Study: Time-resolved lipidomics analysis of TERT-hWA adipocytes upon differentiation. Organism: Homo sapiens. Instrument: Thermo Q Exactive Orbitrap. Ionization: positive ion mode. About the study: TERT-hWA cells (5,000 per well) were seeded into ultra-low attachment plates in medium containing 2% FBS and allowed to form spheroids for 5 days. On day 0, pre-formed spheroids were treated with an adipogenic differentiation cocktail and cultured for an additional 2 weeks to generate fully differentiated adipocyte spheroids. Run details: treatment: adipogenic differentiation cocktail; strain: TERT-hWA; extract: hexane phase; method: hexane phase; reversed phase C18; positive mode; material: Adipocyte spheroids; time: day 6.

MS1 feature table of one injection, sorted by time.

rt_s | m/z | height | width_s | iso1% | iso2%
566 | 330.2642 | 3.1e4 | 44 | - | -
566 | 808.7536 | 3.1e4 | 38 | - | -
568 | 544.4582 | 2.4e5 | 19 | 42 | -
568 | 710.4918 | 1.6e5 | 11 | - | -
568 | 672.4999 | 1.6e5 | 11 | 55 | -
568 | 715.4451 | 1.2e5 | 11 | - | -
568 | 602.4216 | 1.0e5 | 11 | - | -
568 | 572.4888 | 9.6e4 | 16 | - | -
568 | 644.4681 | 7.4e4 | 11 | - | -
568 | 659.4845 | 5.2e4 | 11 | - | -
568 | 525.3929 | 4.2e4 | 35 | - | -
568 | 348.2387 | 3.8e4 | 118 | - | -
568 | 767.7844 | 3.4e4 | 22 | - | -
568 | 332.9996 | 3.2e4 | 84 | - | -
568 | 355.2814 | 2.7e4 | 22 | - | -
571 | 610.4088 | 2.1e5 | 11 | 38 | -
571 | 959.6596 | 9.8e4 | 11 | - | -
571 | 305.1360 | 9.3e4 | 11 | - | -
571 | 728.2667 | 7.8e4 | 11 | - | -
571 | 565.3877 | 6.1e4 | 14 | - | -
571 | 640.5886 | 5.8e4 | 30 | - | -
571 | 316.2486 | 3.8e4 | 126 | - | -
571 | 252.1812 | 3.5e4 | 32 | - | -
571 | 325.1997 | 3.3e4 | 105 | - | -
571 | 283.1905 | 3.1e4 | 60 | - | -
574 | 507.3481 | 1.1e5 | 11 | - | -
574 | 468.8908 | 3.5e4 | 132 | - | -
574 | 259.1524 | 3.4e4 | 81 | - | -
574 | 294.2644 | 3.3e4 | 62 | - | -
574 | 740.7657 | 3.3e4 | 105 | - | -
574 | 271.1534 | 3.3e4 | 81 | - | -
577 | 615.4880 | 4.1e4 | 217 | - | -
577 | 336.2021 | 3.9e4 | 195 | - | -
577 | 320.2436 | 3.2e4 | 43 | - | -
579 | 581.3974 | 9.2e4 | 11 | - | -
582 | 336.1290 | 9.4e4 | 291 | - | -
582 | 399.1786 | 4.8e4 | 174 | - | -
582 | 476.9063 | 3.4e4 | 68 | - | -
582 | 344.2072 | 3.2e4 | 32 | - | -
582 | 381.1892 | 2.9e4 | 60 | - | -
587 | 255.0591 | 2.2e5 | 193 | - | -
587 | 261.1102 | 6.9e4 | 198 | - | -
587 | 954.7568 | 3.9e4 | 124 | - | -
587 | 433.3654 | 3.5e4 | 21 | - | -
587 | 295.1156 | 3.2e4 | 30 | - | -
587 | 319.2847 | 3.1e4 | 19 | - | -
593 | 311.1469 | 7.4e4 | 193 | - | -
593 | 383.3316 | 4.3e4 | 11 | - | -
593 | 470.3337 | 3.5e4 | 27 | - | -
593 | 278.1318 | 2.6e4 | 13 | - | -
595 | 257.1366 | 3.9e4 | 140 | - | -
595 | 591.4017 | 3.6e4 | 40 | - | -
595 | 628.1927 | 3.2e4 | 22 | - | -
595 | 688.5221 | 3.2e4 | 11 | - | -
595 | 350.8227 | 2.7e4 | 22 | - | -
598 | 281.1735 | 6.5e4 | 267 | - | -
598 | 385.3472 | 5.9e4 | 13 | - | -
598 | 555.3820 | 5.3e4 | 27 | - | -
598 | 392.3740 | 3.1e4 | 27 | - | -
601 | 351.0997 | 1.8e5 | 273 | - | -
601 | 525.3012 | 8.1e4 | 13 | - | -
601 | 258.1704 | 3.8e4 | 94 | - | -
601 | 377.3270 | 3.6e4 | 100 | - | -
601 | 348.3477 | 3.5e4 | 32 | - | -
601 | 336.2384 | 3.4e4 | 59 | - | -
601 | 693.8376 | 2.7e4 | 19 | - | -
603 | 539.4082 | 1.9e5 | 40 | 43 | -
603 | 460.4732 | 6.6e4 | 16 | - | -
603 | 309.2040 | 6.2e4 | 185 | - | -
603 | 447.3806 | 4.3e4 | 13 | - | -
603 | 269.1750 | 4.1e4 | 302 | - | -
603 | 585.4499 | 3.6e4 | 16 | - | -
603 | 283.1756 | 3.2e4 | 75 | - | -
603 | 271.1898 | 3.2e4 | 54 | - | -
603 | 322.2956 | 3.2e4 | 62 | - | -
603 | 343.1733 | 3.0e4 | 27 | - | -
603 | 844.7939 | 2.9e4 | 46 | - | -
606 | 580.4946 | 1.1e5 | 16 | - | -
606 | 362.2171 | 6.4e4 | 377 | - | -
606 | 360.3629 | 5.9e4 | 19 | - | -
606 | 391.1078 | 4.7e4 | 182 | - | -
606 | 303.2898 | 3.5e4 | 161 | - | -
606 | 283.1157 | 3.4e4 | 32 | - | -
609 | 517.4263 | 1.6e5 | 40 | 41 | -
609 | 562.4841 | 1.2e5 | 38 | 42 | -
609 | 692.4814 | 1.0e5 | 13 | - | -
609 | 647.4235 | 8.0e4 | 21 | 50 | -
609 | 331.2025 | 5.5e4 | 259 | - | -
609 | 479.3943 | 4.2e4 | 67 | - | -
609 | 257.0999 | 3.3e4 | 46 | - | -
609 | 536.8790 | 3.2e4 | 73 | - | -
609 | 334.8374 | 3.0e4 | 48 | - | -
611 | 558.3584 | 2.5e5 | 11 | - | -
611 | 999.2912 | 2.0e5 | 11 | 95 | 60
611 | 998.2900 | 2.0e5 | 11 | - | -
611 | 661.4802 | 8.3e4 | 11 | - | -
611 | 615.4293 | 7.3e4 | 11 | - | -
611 | 656.5255 | 6.5e4 | 16 | - | -
611 | 400.2336 | 3.8e4 | 108 | - | -
611 | 276.2173 | 3.8e4 | 59 | - | -
611 | 742.7625 | 3.7e4 | 56 | - | -
611 | 302.2330 | 3.2e4 | 45 | - | -
611 | 330.1703 | 3.0e4 | 65 | - | -
611 | 439.8725 | 3.0e4 | 32 | - | -
611 | 381.3414 | 2.9e4 | 43 | - | -
614 | 708.5784 | 5.3e4 | 16 | - | -
614 | 762.8208 | 5.0e4 | 316 | - | -
614 | 719.8548 | 5.0e4 | 180 | - | -
614 | 431.2384 | 3.3e4 | 48 | - | -
617 | 317.1154 | 1.1e5 | 180 | - | -
617 | 349.0606 | 5.5e4 | 172 | - | -
617 | 713.5333 | 5.2e4 | 21 | - | -
617 | 385.1542 | 4.5e4 | 148 | - | -
617 | 409.2724 | 4.5e4 | 153 | - | -
617 | 352.1032 | 4.0e4 | 153 | - | -
617 | 834.7659 | 3.6e4 | 48 | - | -
617 | 1032.7736 | 3.2e4 | 53 | - | -
617 | 309.2838 | 3.2e4 | 65 | - | -
617 | 360.2377 | 2.8e4 | 43 | - | -
619 | 531.4868 | 2.4e5 | 13 | 36 | -
619 | 554.5630 | 2.1e5 | 16 | 37 | -
619 | 836.5834 | 1.6e5 | 16 | 51 | -
619 | 813.5074 | 7.3e4 | 24 | - | -
619 | 569.4001 | 5.5e4 | 35 | - | -
619 | 350.9875 | 5.3e4 | 190 | - | -
619 | 385.2355 | 4.8e4 | 180 | - | -
622 | 577.5028 | 8.9e4 | 32 | - | -
622 | 293.1732 | 4.8e4 | 313 | - | -
622 | 265.1428 | 3.2e4 | 59 | - | -
622 | 297.1685 | 2.9e4 | 19 | - | -
625 | 672.5004 | 1.1e5 | 11 | - | -
625 | 267.1207 | 7.6e4 | 169 | - | -
625 | 329.1575 | 6.6e4 | 190 | - | -
625 | 316.2123 | 4.9e4 | 396 | - | -
625 | 283.1524 | 4.6e4 | 283 | - | -
625 | 516.4270 | 4.2e4 | 24 | - | -
625 | 352.2483 | 3.8e4 | 64 | - | -
625 | 317.1362 | 3.6e4 | 64 | - | -
627 | 313.1623 | 6.4e4 | 188 | - | -
627 | 299.1470 | 6.3e4 | 172 | - | -
627 | 446.8885 | 5.9e4 | 302 | - | -
627 | 327.1419 | 5.9e4 | 302 | - | -
627 | 341.1577 | 5.7e4 | 137 | - | -
627 | 452.3375 | 5.1e4 | 59 | - | -
627 | 295.1156 | 5.1e4 | 24 | - | -
627 | 380.2801 | 4.6e4 | 169 | - | -
627 | 323.1470 | 4.5e4 | 164 | - | -
627 | 283.1155 | 4.4e4 | 21 | - | -
627 | 313.2357 | 4.1e4 | 211 | - | -
627 | 444.2872 | 4.1e4 | 13 | - | -
627 | 404.2648 | 4.1e4 | 19 | - | -
627 | 420.2602 | 4.0e4 | 83 | - | -
627 | 369.1892 | 3.9e4 | 180 | - | -
627 | 297.1314 | 3.9e4 | 70 | - | -
627 | 281.1364 | 3.5e4 | 67 | - | -
627 | 271.1531 | 3.5e4 | 24 | - | -
627 | 830.8091 | 3.4e4 | 94 | - | -
627 | 320.2436 | 3.2e4 | 19 | - | -
627 | 325.1996 | 3.2e4 | 32 | - | -
630 | 576.4994 | 2.3e5 | 35 | - | -
630 | 736.6092 | 2.1e5 | 16 | 43 | -
630 | 337.2527 | 1.8e5 | 13 | - | -
630 | 392.3066 | 1.3e5 | 11 | - | -
630 | 714.5833 | 1.3e5 | 11 | - | -
630 | 635.4446 | 1.2e5 | 13 | - | -
630 | 686.5517 | 1.2e5 | 13 | - | -
630 | 700.5674 | 1.0e5 | 11 | - | -
630 | 589.3891 | 1.0e5 | 11 | - | -
630 | 339.1419 | 5.3e4 | 174 | - | -
630 | 548.5053 | 4.9e4 | 32 | - | -
630 | 325.1627 | 4.6e4 | 201 | - | -
630 | 295.1520 | 4.5e4 | 310 | - | -
630 | 327.1784 | 4.5e4 | 166 | - | -
630 | 406.3295 | 4.0e4 | 182 | - | -
630 | 376.2334 | 4.0e4 | 391 | - | -
630 | 591.4008 | 3.5e4 | 11 | - | -
630 | 787.8418 | 3.2e4 | 29 | - | -
633 | 490.4264 | 2.8e5 | 13 | 32 | -
633 | 518.4576 | 1.6e5 | 16 | 42 | -
633 | 546.4872 | 1.1e5 | 11 | - | -
633 | 520.4739 | 1.0e5 | 11 | - | -
633 | 524.5047 | 9.8e4 | 11 | - | -
633 | 302.1967 | 8.3e4 | 393 | - | -
633 | 364.2336 | 5.2e4 | 321 | - | -
633 | 562.5412 | 4.9e4 | 13 | - | -
633 | 334.1864 | 4.7e4 | 283 | - | -
633 | 480.3537 | 4.5e4 | 54 | - | -
633 | 385.1843 | 4.4e4 | 188 | - | -
633 | 320.2071 | 4.3e4 | 396 | - | -
633 | 400.9035 | 4.2e4 | 251 | - | -
633 | 368.8718 | 3.1e4 | 19 | - | -
635 | 717.4519 | 2.3e5 | 13 | 53 | -
635 | 834.2204 | 1.1e5 | 13 | - | -
635 | 835.2215 | 9.7e4 | 11 | 84 | -
635 | 271.1156 | 7.8e4 | 174 | - | -
635 | 285.1312 | 5.8e4 | 174 | - | -
635 | 814.5110 | 4.5e4 | 21 | - | -
635 | 381.1891 | 4.3e4 | 19 | - | -
635 | 411.1727 | 4.1e4 | 134 | - | -
635 | 343.1732 | 4.1e4 | 19 | - | -
635 | 258.2068 | 3.9e4 | 67 | - | -
635 | 290.1602 | 3.9e4 | 174 | - | -
635 | 635.8798 | 3.8e4 | 40 | - | -
635 | 450.3218 | 3.7e4 | 21 | - | -
638 | 562.4837 | 1.9e5 | 11 | - | -
638 | 567.4393 | 1.1e5 | 11 | - | -
638 | 637.4818 | 1.0e5 | 11 | - | -
638 | 590.5149 | 9.1e4 | 11 | - | -
638 | 337.2351 | 4.0e4 | 180 | - | -
638 | 560.4232 | 3.7e4 | 37 | - | -
638 | 281.1653 | 3.6e4 | 150 | - | -
641 | 556.4938 | 2.0e5 | 16 | 40 | -
641 | 311.2567 | 1.0e5 | 24 | - | -
641 | 384.2082 | 7.4e4 | 297 | - | -
641 | 651.8676 | 5.6e4 | 238 | - | -
641 | 776.8072 | 4.4e4 | 259 | - | -
641 | 545.4586 | 4.4e4 | 16 | - | -
643 | 585.4489 | 2.7e5 | 8 | 57 | -
643 | 748.4567 | 1.2e5 | 13 | - | -
643 | 573.8507 | 7.6e4 | 324 | - | -
643 | 709.8258 | 5.6e4 | 294 | - | -
646 | 580.4941 | 2.7e5 | 13 | 40 | -
646 | 604.3816 | 1.9e5 | 11 | - | -
646 | 997.5703 | 8.9e4 | 21 | - | -
646 | 670.4103 | 8.9e4 | 19 | - | -
646 | 284.2668 | 5.6e4 | 508 | - | -
646 | 578.3748 | 4.9e4 | 16 | - | -
649 | 824.5217 | 2.1e5 | 13 | - | -
649 | 743.3919 | 2.1e5 | 11 | - | -
649 | 551.2962 | 1.5e5 | 21 | - | -
649 | 572.4880 | 1.3e5 | 13 | - | -
649 | 1071.7588 | 1.2e5 | 11 | - | -
649 | 393.2884 | 9.0e4 | 32 | - | -
649 | 271.1899 | 6.9e4 | 19 | - | -
649 | 886.7689 | 6.5e4 | 175 | - | -
649 | 381.3403 | 4.2e4 | 19 | - | -
651 | 680.5588 | 2.5e5 | 13 | - | -
651 | 796.5266 | 2.1e5 | 19 | 52 | -
651 | 685.3740 | 1.8e5 | 19 | - | -
651 | 663.3621 | 1.8e5 | 11 | - | -
651 | 889.3958 | 1.7e5 | 11 | 46 | -
651 | 777.5688 | 1.4e5 | 19 | - | -
651 | 793.5389 | 1.3e5 | 11 | - | -
651 | 707.4926 | 1.3e5 | 16 | - | -
651 | 708.5947 | 1.2e5 | 19 | - | -
651 | 1070.7556 | 1.1e5 | 19 | - | -
651 | 648.4284 | 1.1e5 | 11 | - | -
651 | 957.3845 | 1.0e5 | 13 | - | -
651 | 579.3805 | 6.1e4 | 19 | - | -
651 | 259.1524 | 5.8e4 | 134 | - | -
651 | 377.3265 | 5.7e4 | 46 | - | -
651 | 330.1702 | 5.7e4 | 19 | - | -
651 | 476.9058 | 4.4e4 | 64 | - | -
654 | 721.5078 | 2.6e5 | 21 | - | -
654 | 685.3862 | 1.1e5 | 19 | - | -
654 | 421.8889 | 5.2e4 | 70 | - | -
654 | 601.4727 | 4.2e4 | 19 | - | -
657 | 489.3946 | 7.3e4 | 22 | - | -
657 | 963.5885 | 6.9e4 | 22 | 83 | -
657 | 368.8719 | 3.9e4 | 32 | - | -
659 | 849.6023 | 1.1e5 | 11 | 75 | -
659 | 835.5237 | 7.8e4 | 21 | - | -
659 | 708.8196 | 6.0e4 | 201 | - | -
659 | 310.2228 | 4.6e4 | 161 | - | -
659 | 582.8632 | 4.0e4 | 30 | - | -
662 | 719.8548 | 5.3e4 | 123 | - | -
662 | 698.7921 | 4.9e4 | 105 | - | -
662 | 954.7553 | 4.3e4 | 35 | - | -
662 | 276.1809 | 3.9e4 | 113 | - | -
665 | 504.8595 | 1.2e5 | 613 | 46 | -
665 | 808.5512 | 1.2e5 | 11 | - | -
665 | 566.4791 | 1.1e5 | 11 | - | -
665 | 446.8882 | 6.8e4 | 123 | - | -
665 | 626.2160 | 6.6e4 | 89 | - | -
665 | 571.4357 | 5.5e4 | 19 | - | -
665 | 409.3724 | 5.1e4 | 126 | - | -
665 | 468.8906 | 4.4e4 | 126 | - | -
665 | 416.8129 | 3.9e4 | 65 | - | -
668 | 613.4811 | 1.1e5 | 27 | - | -
668 | 604.7903 | 5.5e4 | 67 | - | -
668 | 288.9222 | 4.7e4 | 65 | - | -
668 | 674.7756 | 4.6e4 | 78 | - | -
670 | 1072.3086 | 1.5e5 | 11 | 105 | 107
670 | 513.3715 | 5.8e4 | 48 | - | -
670 | 627.2164 | 4.6e4 | 67 | - | -
670 | 390.2490 | 3.7e4 | 16 | - | -
673 | 550.2182 | 2.1e5 | 13 | 47 | -
673 | 518.5149 | 7.2e4 | 22 | - | -
673 | 378.3582 | 6.2e4 | 270 | - | -
673 | 576.5570 | 5.5e4 | 16 | - | -
673 | 312.2300 | 3.6e4 | 40 | - | -
673 | 295.2267 | 3.5e4 | 46 | - | -
676 | 731.4673 | 2.1e5 | 13 | 57 | -
676 | 560.4716 | 2.1e5 | 14 | - | -
676 | 553.3699 | 1.2e5 | 14 | - | -
676 | 515.4129 | 7.8e4 | 11 | - | -
676 | 252.2172 | 5.9e4 | 311 | - | -
676 | 615.4881 | 5.1e4 | 57 | - | -
676 | 258.1703 | 4.0e4 | 27 | - | -
676 | 381.1889 | 4.0e4 | 56 | - | -
676 | 280.8379 | 3.8e4 | 30 | - | -
676 | 373.0697 | 3.5e4 | 40 | - | -
676 | 406.3296 | 3.3e4 | 27 | - | -
678 | 520.5093 | 1.2e5 | 13 | - | -
678 | 576.4769 | 6.6e4 | 11 | - | -
678 | 295.1155 | 4.0e4 | 40 | - | -
678 | 352.2334 | 3.8e4 | 32 | - | -
678 | 332.9993 | 3.5e4 | 32 | - | -
681 | 416.3740 | 1.9e5 | 359 | - | -
681 | 567.4393 | 1.1e5 | 19 | - | -
681 | 562.4835 | 1.1e5 | 11 | - | -
681 | 590.5152 | 6.8e4 | 11 | - | -
684 | 408.3108 | 3.6e4 | 24 | - | -
684 | 480.1586 | 3.1e4 | 21 | - | -
687 | 590.3975 | 7.6e4 | 372 | - | -
687 | 766.7787 | 3.9e4 | 81 | - | -
687 | 317.1361 | 3.8e4 | 19 | - | -
689 | 408.2307 | 1.2e5 | 367 | - | -
689 | 764.6390 | 9.7e4 | 21 | 55 | -
689 | 448.3506 | 3.9e4 | 62 | - | -
689 | 283.2256 | 3.9e4 | 126 | - | -
692 | 722.5143 | 1.4e5 | 11 | - | -
692 | 727.4695 | 1.3e5 | 16 | 48 | -
692 | 757.5389 | 1.1e5 | 19 | 41 | -
692 | 715.5490 | 1.1e5 | 27 | 57 | -
692 | 710.5929 | 9.0e4 | 27 | - | -
692 | 470.8124 | 4.4e4 | 115 | - | -
692 | 284.9935 | 3.2e4 | 19 | - | -
692 | 428.8390 | 3.1e4 | 16 | - | -
692 | 480.3539 | 3.0e4 | 16 | - | -
694 | 541.4025 | 2.0e5 | 11 | 31 | -
694 | 548.5049 | 1.6e5 | 19 | 49 | -
694 | 414.1835 | 1.6e5 | 509 | - | -
694 | 738.6244 | 1.2e5 | 21 | 45 | -
694 | 801.6220 | 4.4e4 | 11 | - | -
694 | 343.1732 | 3.2e4 | 35 | - | -
694 | 844.7946 | 3.0e4 | 19 | - | -
697 | 376.0604 | 8.6e4 | 433 | - | -
697 | 327.1416 | 7.0e4 | 126 | - | -
697 | 643.4921 | 5.8e4 | 11 | - | -
697 | 399.2503 | 3.5e4 | 56 | - | -
697 | 273.1389 | 2.8e4 | 21 | - | -
700 | 569.4551 | 6.9e4 | 11 | - | -
700 | 271.0330 | 6.4e4 | 113 | - | -
700 | 529.4621 | 5.6e4 | 43 | - | -
702 | 255.0589 | 2.5e5 | 123 | - | -
702 | 359.2051 | 1.6e5 | 474 | - | -
702 | 909.2393 | 8.0e4 | 11 | - | -
702 | 908.2390 | 7.7e4 | 11 | - | -
702 | 325.1994 | 4.0e4 | 59 | - | -
702 | 283.1155 | 3.6e4 | 51 | - | -
702 | 409.2341 | 3.4e4 | 21 | - | -
705 | 639.4965 | 2.2e5 | 13 | 36 | -
705 | 760.5306 | 1.5e5 | 13 | 69 | -
705 | 662.5724 | 1.4e5 | 13 | - | -
705 | 737.4547 | 9.6e4 | 11 | - | -
705 | 655.4703 | 8.6e4 | 11 | - | -
705 | 767.5808 | 4.6e4 | 30 | - | -
705 | 328.3212 | 4.1e4 | 83 | - | -
705 | 326.2540 | 3.5e4 | 32 | - | -
705 | 292.8637 | 3.3e4 | 21 | - | -
705 | 557.8640 | 3.1e4 | 16 | - | -
708 | 538.8001 | 4.7e4 | 118 | - | -
708 | 431.2382 | 3.7e4 | 48 | - | -
711 | 799.5276 | 1.4e5 | 13 | 58 | -
711 | 794.5724 | 1.3e5 | 11 | 51 | -
711 | 822.6039 | 7.6e4 | 11 | - | -
711 | 546.4888 | 7.0e4 | 38 | - | -
711 | 815.5013 | 4.3e4 | 11 | - | -
711 | 954.7563 | 3.8e4 | 27 | - | -
711 | 271.1897 | 3.7e4 | 35 | - | -
711 | 327.3817 | 3.6e4 | 56 | - | -
711 | 320.2434 | 3.5e4 | 27 | - | -
713 | 624.6407 | 2.4e5 | 16 | 47 | -
713 | 568.5782 | 2.2e5 | 14 | - | -
713 | 610.6249 | 1.5e5 | 16 | 43 | -
713 | 562.5174 | 1.1e5 | 11 | - | -
713 | 596.6093 | 1.0e5 | 14 | - | -
713 | 671.4864 | 6.4e4 | 16 | - | -
713 | 949.7949 | 6.3e4 | 14 | - | -
713 | 666.5323 | 6.2e4 | 13 | - | -
713 | 369.1889 | 5.6e4 | 112 | - | -
713 | 316.2122 | 4.9e4 | 265 | - | -
713 | 631.8096 | 3.9e4 | 48 | - | -
713 | 336.2382 | 3.8e4 | 38 | - | -
716 | 703.4717 | 6.8e4 | 11 | - | -
716 | 286.2743 | 4.4e4 | 40 | - | -
716 | 317.1360 | 4.3e4 | 64 | - | -
716 | 342.3003 | 3.3e4 | 38 | - | -
719 | 675.5178 | 6.2e4 | 11 | - | -
719 | 284.1860 | 4.3e4 | 83 | - | -
719 | 306.1913 | 4.2e4 | 65 | - | -
719 | 360.3110 | 3.4e4 | 30 | - | -
721 | 712.2346 | 1.1e5 | 13 | - | -
721 | 665.5121 | 1.1e5 | 21 | - | -
721 | 320.3162 | 9.2e4 | 1295 | - | -
721 | 532.5308 | 8.0e4 | 16 | - | -
721 | 389.3462 | 4.4e4 | 78 | - | -
721 | 845.8005 | 4.2e4 | 19 | - | -
721 | 297.1311 | 4.1e4 | 59 | - | -
